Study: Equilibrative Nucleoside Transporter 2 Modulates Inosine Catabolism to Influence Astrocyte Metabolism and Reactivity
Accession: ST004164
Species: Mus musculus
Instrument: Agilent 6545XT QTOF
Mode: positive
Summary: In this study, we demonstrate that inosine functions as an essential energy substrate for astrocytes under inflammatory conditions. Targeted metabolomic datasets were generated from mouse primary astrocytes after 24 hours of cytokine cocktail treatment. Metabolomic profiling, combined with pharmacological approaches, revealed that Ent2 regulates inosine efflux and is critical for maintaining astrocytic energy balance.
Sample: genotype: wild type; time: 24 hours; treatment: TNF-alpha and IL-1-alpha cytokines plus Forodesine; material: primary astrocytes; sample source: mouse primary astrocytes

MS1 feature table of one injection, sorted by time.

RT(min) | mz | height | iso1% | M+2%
6.13 | 115.087 | 3.8e2 | - | -
6.14 | 98.984 | 1.0e3 | - | -
6.14 | 84.045 | 7.3e2 | - | -
6.14 | 121.101 | 5.3e2 | - | -
6.14 | 556.136 | 5.0e2 | - | -
6.14 | 114.066 | 5.0e2 | - | -
6.14 | 137.096 | 3.4e2 | - | -
6.14 | 810.134 | 3.4e2 | - | -
6.14 | 107.086 | 3.4e2 | - | -
6.15 | 307.082 | 8.9e2 | - | -
6.15 | 506.954 | 7.7e2 | - | -
6.15 | 637.138 | 4.7e2 | - | -
6.15 | 152.070 | 3.2e2 | - | -
6.16 | 652.115 | 9.7e2 | - | -
6.16 | 483.272 | 4.9e2 | - | -
6.16 | 669.075 | 4.4e2 | - | -
6.16 | 653.111 | 7.9e2 | - | -
6.16 | 1097.123 | 4.5e2 | - | -
6.16 | 544.910 | 4.0e2 | - | -
6.17 | 744.080 | 1.1e3 | - | -
6.17 | 935.969 | 7.1e2 | 94 | -
6.17 | 522.929 | 6.8e2 | - | -
6.17 | 484.114 | 5.9e2 | - | -
6.17 | 624.315 | 4.2e2 | 106 | -
6.18 | 673.093 | 6.4e2 | - | -
6.19 | 123.055 | 4.1e2 | - | -
6.19 | 689.066 | 3.5e2 | - | -
6.20 | 375.097 | 8.9e2 | - | -
6.20 | 130.050 | 5.7e2 | - | -
6.20 | 206.055 | 3.4e2 | - | -
6.20 | 155.069 | 3.3e2 | - | -
6.21 | 258.110 | 8.7e2 | - | -
6.21 | 586.251 | 3.1e2 | - | -
6.21 | 109.101 | 5.0e2 | - | -
6.21 | 446.134 | 3.2e2 | - | -
6.21 | 165.054 | 3.1e2 | - | -
6.22 | 359.123 | 3.3e2 | - | -
6.22 | 437.302 | 3.1e2 | - | -
6.23 | 101.060 | 5.3e2 | - | -
6.23 | 105.953 | 4.8e2 | - | -
6.23 | 90.935 | 4.0e2 | - | -
6.23 | 144.113 | 4.0e2 | - | -
6.25 | 141.090 | 3.5e2 | - | -
6.26 | 251.981 | 3.5e2 | - | -
6.26 | 111.080 | 5.2e2 | - | -
6.27 | 218.859 | 3.7e2 | - | -
6.27 | 183.101 | 2.7e2 | - | -
6.28 | 119.087 | 2.6e2 | - | -
6.29 | 941.785 | 4.9e2 | 119 | -
6.30 | 152.070 | 3.1e2 | - | -
6.31 | 82.997 | 3.7e2 | - | -
6.31 | 196.877 | 5.5e2 | - | -
6.31 | 121.064 | 2.7e2 | - | -
6.32 | 399.346 | 4.5e2 | - | -
6.32 | 212.851 | 3.6e2 | - | -
6.32 | 359.123 | 2.6e2 | - | -
6.33 | 155.069 | 3.0e2 | - | -
6.35 | 521.944 | 8.2e2 | - | -
6.35 | 505.971 | 7.5e2 | - | -
6.35 | 543.926 | 4.5e2 | - | -
6.35 | 122.096 | 3.5e2 | - | -
6.36 | 629.242 | 5.0e2 | - | -
6.36 | 262.050 | 3.3e2 | - | -
6.38 | 95.024 | 5.5e2 | - | -
6.38 | 129.102 | 3.0e2 | - | -
6.39 | 103.955 | 1.1e3 | - | -
6.39 | 79.054 | 3.6e2 | - | -
6.40 | 77.038 | 5.6e2 | - | -
6.41 | 301.152 | 9.1e2 | - | -
6.41 | 128.070 | 3.5e2 | - | -
6.42 | 113.115 | 3.4e2 | - | -
6.42 | 153.138 | 3.0e2 | - | -
6.43 | 99.099 | 3.1e2 | - | -
6.44 | 84.045 | 3.4e2 | - | -
6.46 | 101.060 | 4.5e2 | - | -
6.47 | 139.075 | 3.9e2 | - | -
6.47 | 128.070 | 3.5e2 | - | -
6.47 | 124.085 | 3.2e2 | - | -
6.47 | 143.154 | 2.8e2 | - | -
6.47 | 56.049 | 2.7e2 | - | -
6.48 | 413.212 | 1.2e3 | - | -
6.48 | 545.976 | 9.8e2 | - | -
6.48 | 153.091 | 3.9e2 | - | -
6.49 | 147.113 | 1.0e3 | - | -
6.50 | 561.950 | 8.2e2 | - | -
6.50 | 583.931 | 4.9e2 | - | -
6.50 | 137.097 | 3.1e2 | - | -
6.51 | 246.155 | 1.3e3 | - | -
6.51 | 437.301 | 3.2e2 | - | -
6.51 | 140.056 | 4.9e2 | - | -
6.51 | 144.138 | 4.7e2 | - | -
6.52 | 182.079 | 7.1e2 | - | -
6.52 | 113.046 | 4.9e2 | - | -
6.52 | 567.958 | 2.6e2 | - | -
6.54 | 109.064 | 4.1e2 | - | -
6.54 | 85.065 | 3.5e2 | - | -
6.55 | 176.121 | 3.3e2 | - | -
6.56 | 122.096 | 3.1e2 | - | -
6.56 | 112.076 | 4.2e2 | - | -
6.56 | 82.998 | 3.5e2 | - | -
6.56 | 124.086 | 2.7e2 | - | -
6.59 | 320.217 | 5.5e2 | - | -
6.59 | 99.099 | 3.3e2 | - | -
6.60 | 155.069 | 3.1e2 | - | -
6.61 | 183.101 | 2.8e2 | - | -
6.63 | 172.181 | 3.5e2 | - | -
6.63 | 251.982 | 3.5e2 | - | -
6.64 | 100.075 | 7.4e2 | - | -
6.64 | 176.875 | 5.5e2 | - | -
6.64 | 130.159 | 4.3e2 | - | -
6.64 | 105.953 | 3.7e2 | - | -
6.64 | 123.054 | 3.5e2 | - | -
6.64 | 142.142 | 3.4e2 | - | -
6.64 | 195.139 | 2.5e2 | - | -
6.66 | 240.170 | 4.3e2 | - | -
6.66 | 180.904 | 4.5e2 | - | -
6.66 | 437.301 | 3.0e2 | - | -
6.67 | 198.196 | 7.9e2 | - | -
6.67 | 223.976 | 7.3e2 | - | -
6.67 | 111.044 | 2.5e2 | - | -
6.68 | 176.122 | 2.8e2 | - | -
6.69 | 143.154 | 2.9e2 | - | -
6.71 | 132.076 | 3.8e2 | - | -
6.71 | 157.169 | 2.5e2 | - | -
6.72 | 228.225 | 1.3e3 | - | -
6.72 | 155.069 | 3.5e2 | - | -
6.74 | 147.113 | 8.8e2 | - | -
6.74 | 129.102 | 7.1e2 | - | -
6.74 | 128.953 | 3.5e2 | - | -
6.74 | 437.097 | 2.5e2 | - | -
6.75 | 137.096 | 3.4e2 | - | -
6.75 | 82.997 | 3.1e2 | - | -
6.76 | 156.149 | 5.7e2 | - | -
6.76 | 90.110 | 2.8e2 | - | -
6.76 | 75.092 | 2.9e2 | - | -
6.77 | 85.065 | 3.4e2 | - | -
6.79 | 132.076 | 2.7e2 | - | -
6.80 | 139.075 | 3.5e2 | - | -
6.81 | 434.260 | 4.9e2 | - | -
6.82 | 160.901 | 1.2e3 | - | -
6.82 | 111.080 | 4.0e2 | - | -
6.84 | 250.986 | 3.4e2 | - | -
6.84 | 143.154 | 2.6e2 | - | -
6.84 | 152.070 | 2.2e2 | - | -
6.85 | 434.761 | 2.7e2 | - | -
6.86 | 183.108 | 3.0e2 | - | -
6.87 | 55.054 | 6.8e2 | - | -
6.88 | 96.080 | 5.5e2 | - | -
6.88 | 146.107 | 3.7e2 | - | -
6.91 | 107.086 | 3.0e2 | - | -
6.92 | 325.160 | 5.9e2 | - | -
6.92 | 139.075 | 3.7e2 | - | -
6.93 | 147.169 | 7.0e2 | - | -
6.93 | 137.097 | 3.7e2 | - | -
6.94 | 82.065 | 7.1e2 | - | -
6.94 | 99.099 | 4.3e2 | - | -
6.95 | 128.070 | 4.0e2 | - | -
6.95 | 122.096 | 3.1e2 | - | -
6.95 | 129.101 | 2.8e2 | - | -
6.97 | 117.102 | 1.1e3 | - | -
6.97 | 165.054 | 3.5e2 | - | -
6.97 | 143.154 | 3.0e2 | - | -
6.98 | 100.075 | 1.3e3 | - | -
6.98 | 790.062 | 3.1e2 | - | -
6.99 | 153.138 | 3.5e2 | - | -
7.00 | 216.226 | 1.2e3 | - | -
7.00 | 187.143 | 6.9e2 | - | -
7.00 | 725.002 | 4.3e2 | 91 | -
7.00 | 172.181 | 3.3e2 | - | -
7.01 | 124.076 | 3.8e2 | - | -
7.01 | 121.064 | 3.7e2 | - | -
7.01 | 127.075 | 4.3e2 | - | -
7.01 | 437.096 | 2.7e2 | - | -
7.04 | 125.071 | 3.7e2 | - | -
7.05 | 132.076 | 2.6e2 | - | -
7.06 | 159.168 | 8.5e2 | - | -
7.06 | 155.069 | 4.1e2 | - | -
7.07 | 110.096 | 7.9e2 | - | -
7.07 | 124.086 | 2.5e2 | - | -
7.10 | 790.065 | 4.4e2 | - | -
7.10 | 199.132 | 3.5e2 | - | -
7.10 | 153.091 | 2.9e2 | - | -
7.10 | 196.143 | 2.4e2 | - | -
7.10 | 227.186 | 5.2e2 | - | -
7.10 | 221.124 | 3.1e2 | - | -
7.11 | 790.157 | 3.6e2 | - | -
7.11 | 127.074 | 3.5e2 | - | -
7.12 | 180.997 | 3.1e2 | - | -
7.13 | 152.070 | 3.8e2 | - | -
7.14 | 142.032 | 1.0e3 | - | -
7.14 | 111.080 | 5.0e2 | - | -
7.15 | 130.141 | 7.4e2 | - | -
7.15 | 230.132 | 5.8e2 | - | -
7.15 | 91.054 | 4.5e2 | - | -
7.16 | 122.096 | 3.9e2 | - | -
7.16 | 124.076 | 3.8e2 | - | -
7.16 | 179.129 | 3.4e2 | - | -
7.16 | 196.877 | 3.1e2 | - | -
7.16 | 165.054 | 2.6e2 | - | -
7.17 | 244.147 | 9.6e2 | - | -
7.18 | 726.507 | 1.0e3 | - | -
7.18 | 726.364 | 8.4e2 | - | -
7.18 | 847.423 | 5.8e2 | - | -
7.18 | 847.255 | 5.3e2 | - | -
7.18 | 726.794 | 4.2e2 | - | -
7.18 | 153.091 | 2.9e2 | - | -
7.18 | 142.142 | 2.9e2 | - | -
7.18 | 172.181 | 2.8e2 | - | -
7.19 | 726.651 | 8.0e2 | - | -
7.19 | 239.113 | 5.7e2 | - | -
7.19 | 847.589 | 3.7e2 | - | -
7.20 | 726.221 | 6.2e2 | - | -
7.20 | 113.115 | 4.7e2 | - | -
7.20 | 158.118 | 4.2e2 | - | -
7.20 | 1016.706 | 3.2e2 | - | -
7.20 | 82.998 | 2.7e2 | - | -
7.22 | 790.247 | 2.8e2 | - | -
7.23 | 291.185 | 3.4e2 | - | -
7.24 | 263.170 | 8.0e2 | - | -
7.24 | 143.154 | 2.5e2 | - | -
7.25 | 789.974 | 4.2e2 | - | -
7.26 | 55.054 | 4.6e2 | - | -
7.26 | 152.070 | 3.5e2 | - | -
7.26 | 137.097 | 2.7e2 | - | -
7.29 | 437.096 | 3.6e2 | - | -
7.31 | 100.075 | 2.9e2 | - | -
7.31 | 180.998 | 2.8e2 | - | -
7.32 | 129.102 | 3.4e2 | - | -
7.32 | 123.055 | 3.4e2 | - | -
7.32 | 132.076 | 3.1e2 | - | -
7.34 | 359.123 | 2.8e2 | - | -
7.34 | 251.982 | 2.8e2 | - | -
7.34 | 153.138 | 2.8e2 | - | -
7.38 | 103.086 | 5.2e2 | - | -
7.38 | 139.050 | 4.6e2 | - | -
7.39 | 232.165 | 3.5e2 | - | -
7.40 | 111.080 | 4.9e2 | - | -
7.40 | 124.077 | 3.5e2 | - | -
7.40 | 281.048 | 2.6e2 | - | -
7.40 | 157.169 | 3.0e2 | - | -
7.42 | 111.044 | 2.8e2 | - | -
7.43 | 823.258 | 3.3e2 | - | -
7.43 | 251.981 | 2.5e2 | - | -
7.44 | 706.226 | 1.3e3 | - | -
7.44 | 823.593 | 1.0e3 | - | -
7.44 | 617.948 | 8.4e2 | - | -
7.44 | 706.369 | 7.8e2 | - | -
7.44 | 823.928 | 7.1e2 | - | -
7.44 | 988.512 | 4.5e2 | - | -
7.44 | 99.099 | 4.3e2 | - | -
7.44 | 706.653 | 4.1e2 | - | -
7.44 | 142.142 | 2.9e2 | - | -
7.44 | 183.102 | 2.7e2 | - | -
7.45 | 706.082 | 1.0e3 | - | -
7.45 | 618.072 | 8.9e2 | - | -
7.45 | 705.939 | 6.9e2 | - | -
7.45 | 988.112 | 6.6e2 | - | -
7.45 | 617.824 | 5.6e2 | 97 | -
7.45 | 988.311 | 5.4e2 | - | -
7.45 | 987.910 | 4.2e2 | - | -
7.45 | 618.199 | 6.4e2 | - | -
7.45 | 823.427 | 5.9e2 | 173 | -
7.45 | 130.159 | 4.2e2 | - | -
7.46 | 139.075 | 3.6e2 | - | -
7.47 | 122.081 | 1.4e3 | - | -
7.47 | 84.045 | 2.9e2 | - | -
7.49 | 111.080 | 4.7e2 | - | -
7.50 | 250.987 | 3.9e2 | - | -
7.50 | 109.064 | 4.1e2 | - | -
7.51 | 123.055 | 2.8e2 | - | -
7.52 | 104.071 | 1.0e3 | - | -
7.52 | 299.207 | 4.2e2 | - | -
7.52 | 176.875 | 2.7e2 | - | -
7.54 | 153.091 | 2.9e2 | - | -
7.55 | 113.115 | 3.6e2 | - | -
7.55 | 109.076 | 5.2e2 | - | -
7.55 | 218.185 | 4.6e2 | - | -
7.58 | 721.502 | 9.5e2 | - | -
7.58 | 835.081 | 6.3e2 | 128 | -
7.58 | 746.677 | 5.3e2 | - | -
7.58 | 844.747 | 4.3e2 | - | -
7.58 | 1013.096 | 4.3e2 | - | -
7.58 | 626.812 | 3.5e2 | - | -
7.58 | 137.097 | 3.2e2 | - | -
7.59 | 834.747 | 1.2e3 | - | -
7.59 | 715.643 | 1.2e3 | - | -
7.59 | 624.192 | 1.2e3 | - | -
7.59 | 715.213 | 1.1e3 | 56 | -
7.59 | 624.317 | 1.1e3 | - | -
7.59 | 621.945 | 1.1e3 | - | -
7.59 | 831.417 | 8.7e2 | - | -
7.59 | 713.647 | 8.6e2 | - | -
7.59 | 735.784 | 8.5e2 | - | -
7.59 | 712.789 | 8.0e2 | 71 | -
7.59 | 1005.291 | 7.1e2 | 57 | -
7.59 | 1241.124 | 6.9e2 | - | -
7.59 | 1013.296 | 6.1e2 | - | -
7.59 | 838.080 | 5.8e2 | 88 | -
7.59 | 862.582 | 4.9e2 | 117 | -
7.59 | 730.793 | 4.8e2 | - | -
7.59 | 718.497 | 4.7e2 | - | -
7.59 | 1246.869 | 4.7e2 | 164 | -
7.59 | 871.408 | 4.6e2 | - | -
7.59 | 1071.459 | 4.5e2 | - | -
7.59 | 1009.889 | 4.4e2 | - | -
7.59 | 852.424 | 4.2e2 | - | -
7.59 | 1035.294 | 4.1e2 | - | -
7.59 | 837.912 | 4.0e2 | 185 | -
7.59 | 730.650 | 3.8e2 | - | -
7.59 | 1026.489 | 3.7e2 | - | -
7.59 | 718.357 | 3.6e2 | - | -
7.59 | 871.576 | 3.5e2 | - | -
7.59 | 875.743 | 3.2e2 | - | -
7.59 | 626.689 | 2.8e2 | - | -
7.60 | 721.360 | 1.3e3 | - | -
7.60 | 624.067 | 1.3e3 | - | -
7.60 | 858.247 | 1.1e3 | 123 | -
7.60 | 623.941 | 1.1e3 | 55 | -
7.60 | 736.214 | 9.6e2 | - | -
7.60 | 736.070 | 9.4e2 | - | -
7.60 | 1029.893 | 9.3e2 | - | -
7.60 | 1005.891 | 9.2e2 | - | -
7.60 | 1030.293 | 9.2e2 | - | -
7.60 | 1030.093 | 8.4e2 | - | -
7.60 | 840.916 | 8.3e2 | 134 | -
7.60 | 746.927 | 7.4e2 | - | -
7.60 | 736.356 | 7.2e2 | - | -
7.60 | 1014.297 | 7.1e2 | - | -
7.60 | 716.073 | 6.5e2 | - | -
7.60 | 1029.693 | 6.3e2 | - | -
7.60 | 724.504 | 6.2e2 | - | -
7.60 | 1013.495 | 6.2e2 | 91 | -
7.60 | 730.936 | 5.9e2 | - | -
7.60 | 1009.499 | 5.7e2 | - | -
7.60 | 1030.493 | 5.7e2 | - | -
7.60 | 1009.097 | 5.6e2 | - | -
7.60 | 1014.097 | 5.6e2 | - | -
7.60 | 1013.696 | 5.3e2 | 90 | -
7.60 | 1247.121 | 5.2e2 | - | -
7.60 | 844.580 | 5.0e2 | 102 | -
7.60 | 1009.696 | 4.9e2 | - | -
7.60 | 747.197 | 4.7e2 | - | -
7.60 | 1034.891 | 4.6e2 | - | -
7.60 | 725.074 | 4.4e2 | - | -
7.60 | 1029.493 | 4.4e2 | - | -
7.60 | 718.641 | 4.1e2 | - | -
7.60 | 1034.690 | 3.9e2 | - | -
7.60 | 597.743 | 3.8e2 | - | -
7.60 | 855.577 | 3.7e2 | - | -
7.60 | 747.066 | 3.4e2 | - | -
7.60 | 731.080 | 3.4e2 | - | -
7.60 | 1045.687 | 3.0e2 | - | -
7.60 | 720.930 | 1.1e3 | - | -
7.60 | 1005.493 | 1.1e3 | - | -
7.60 | 735.928 | 9.1e2 | - | -
7.60 | 1000.692 | 8.4e2 | - | -
7.60 | 1009.296 | 8.1e2 | - | -
7.60 | 724.645 | 7.8e2 | - | -
7.60 | 715.785 | 6.9e2 | - | -
7.60 | 834.078 | 6.7e2 | - | -
7.60 | 724.932 | 6.3e2 | - | -
7.60 | 845.083 | 6.2e2 | 95 | -
7.60 | 1006.093 | 5.7e2 | - | -
7.60 | 840.747 | 5.5e2 | 200 | -
7.60 | 858.078 | 5.3e2 | 249 | -
7.60 | 1013.897 | 4.9e2 | - | -
7.60 | 1008.896 | 4.1e2 | - | -
7.60 | 733.495 | 2.9e2 | - | -
7.61 | 721.644 | 6.1e2 | - | -
7.61 | 1035.092 | 5.4e2 | - | -
7.61 | 715.929 | 5.0e2 | - | -
7.61 | 841.749 | 4.5e2 | - | -
7.61 | 862.413 | 4.2e2 | 116 | -
7.61 | 623.815 | 4.1e2 | - | -
7.61 | 235.060 | 3.4e2 | - | -
7.61 | 718.784 | 3.2e2 | - | -
7.61 | 128.070 | 2.5e2 | - | -
7.62 | 716.503 | 5.0e2 | - | -
7.62 | 180.998 | 3.3e2 | - | -
7.65 | 156.961 | 3.5e2 | - | -
7.65 | 111.080 | 4.9e2 | - | -
7.65 | 176.875 | 3.2e2 | - | -
7.67 | 155.070 | 3.2e2 | - | -
7.68 | 172.181 | 2.5e2 | - | -
7.69 | 952.967 | 2.7e2 | - | -
7.70 | 712.077 | 4.4e2 | - | -
7.70 | 830.921 | 3.8e2 | - | -
7.72 | 712.220 | 7.5e2 | - | -
7.72 | 712.362 | 6.4e2 | - | -
7.72 | 830.754 | 3.5e2 | - | -
7.72 | 857.370 | 3.4e2 | - | -
7.72 | 153.091 | 2.6e2 | - | -
7.73 | 712.504 | 6.7e2 | - | -
7.73 | 180.904 | 2.5e2 | - | -
7.74 | 84.045 | 3.0e2 | - | -
7.76 | 125.071 | 2.9e2 | - | -
7.77 | 128.071 | 2.8e2 | - | -
7.80 | 127.074 | 3.9e2 | - | -
7.80 | 99.099 | 4.1e2 | - | -
7.80 | 109.075 | 4.0e2 | - | -
